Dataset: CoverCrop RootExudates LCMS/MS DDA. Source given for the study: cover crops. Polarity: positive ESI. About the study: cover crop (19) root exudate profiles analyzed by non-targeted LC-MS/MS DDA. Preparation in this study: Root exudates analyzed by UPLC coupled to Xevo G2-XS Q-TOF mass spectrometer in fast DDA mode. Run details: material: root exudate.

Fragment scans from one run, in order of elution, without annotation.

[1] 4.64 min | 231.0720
mz: [189.0926,171.0807,158.0738,157.0648,172.0890,145.0652,173.0947,174.0680,128.0643,161.0963,127.0547,133.0667,157.0732,185.0971,146.0743,155.0830,173.1066,144.0584,129.0712,190.1020,159.0812,141.0691,145.1003,161.1073,170.0786,135.0804,105.0690,152.0630]
intensity: [100,98,79,54,45,38,35,29,26,21,20,19,17,16,16,16,15,13,13,12,12,11,10,10,9,8,8,8]

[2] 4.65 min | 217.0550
mz: [171.0813,161.0979,128.0627,105.0717,146.0716,174.0668,133.0640,157.0663,153.0689,172.0843,127.0537,160.0539,132.0548,152.0635,143.0864,161.0592,131.0493,136.1124,141.0700,107.0494,147.0802,158.0761,129.0720,91.0533,189.0899,131.0855,145.0690,146.0800]
intensity: [100,74,65,31,29,29,29,25,23,23,20,20,20,19,19,19,18,18,17,16,16,15,13,11,11,10,10,10]

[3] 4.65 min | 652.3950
mz: [133.0862,177.1119,89.0595,635.3912,636.3895,221.1428,131.0751,652.3967]
intensity: [100,35,27,20,7,7,5,5]

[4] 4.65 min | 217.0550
mz: [171.0814,161.0964,128.0623,146.0737,133.0648,153.0695,152.0646,189.0934,115.0573,141.0714,161.0610,105.0707,119.0880,174.0644,91.0548,159.0818,157.0734,157.0629,136.1121,158.0715,160.0501,131.0475,145.0653,107.0468,107.0531,175.0948,147.0466,147.0819]
intensity: [100,75,54,41,28,22,19,19,18,18,18,17,16,16,15,15,15,15,14,13,13,13,13,12,12,11,10,10]

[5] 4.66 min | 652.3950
mz: [133.0863,89.0601,177.1122,635.3832,221.1388,265.1646,131.0722,636.3874,175.0968]
intensity: [100,38,36,22,8,6,6,5,5]

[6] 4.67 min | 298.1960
mz: [112.1141,216.1379,121.1106,123.1154,216.0993,216.1136,198.1451,280.2265,83.0860,120.0887,107.0934,125.0989,126.0726,221.1393,217.1096,134.1028,79.0547,95.0900,277.2112,119.0896,183.1577,224.1305,124.1091,241.1270,125.0928,175.1233,199.1203,152.0709]
intensity: [100,16,13,11,10,9,8,7,7,7,6,6,6,6,5,5,5,5,5,5,5,5,5,5,5,5,4,4]

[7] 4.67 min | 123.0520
mz: [107.0494,108.0594,79.0548,108.0530,77.0372,91.0563,109.0550,103.0637,80.0599,105.0701,77.0456,80.0658,106.0713,78.0441,105.0758,67.0504,95.0879,96.0655,89.0471,80.0499,89.0390,109.0879,103.0556,69.0388,81.0313,93.0664,95.0433,104.0515]
intensity: [100,63,45,36,35,26,24,21,21,20,13,11,10,10,10,8,7,6,6,6,6,6,5,5,5,5,5,5]

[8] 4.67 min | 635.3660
mz: [133.0860,89.0609,177.1129,635.3682,87.0430,619.3354]
intensity: [100,63,35,8,5,4]

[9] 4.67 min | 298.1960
mz: [112.1108,112.1217,143.1131,134.0991,123.1244,224.1429,83.0871,137.1017,126.1347,79.0608,245.0606,113.1178,93.0739,121.1017,137.0504,217.0976,198.1523,280.1048,115.0557,298.1995,159.0971,121.0784,217.1356,269.1432,161.1154,187.1003,107.0830,139.1021]
intensity: [100,14,14,13,12,12,12,11,10,9,8,8,8,8,8,8,7,7,7,7,7,7,6,6,6,6,6,5]

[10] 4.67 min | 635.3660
mz: [133.0865,89.0581,177.1136,89.0646,635.3593,131.0694,618.3006,175.0981]
intensity: [100,44,31,22,8,6,6,4]

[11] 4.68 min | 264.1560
mz: [246.1863,149.0248,218.1907,120.0829,247.1904,107.0751,219.1005,108.0814,107.0838,134.0969,148.1167]
intensity: [100,50,32,15,14,9,8,8,7,5,5]

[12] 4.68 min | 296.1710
mz: [214.1228,199.0995,215.1259]
intensity: [100,23,12]
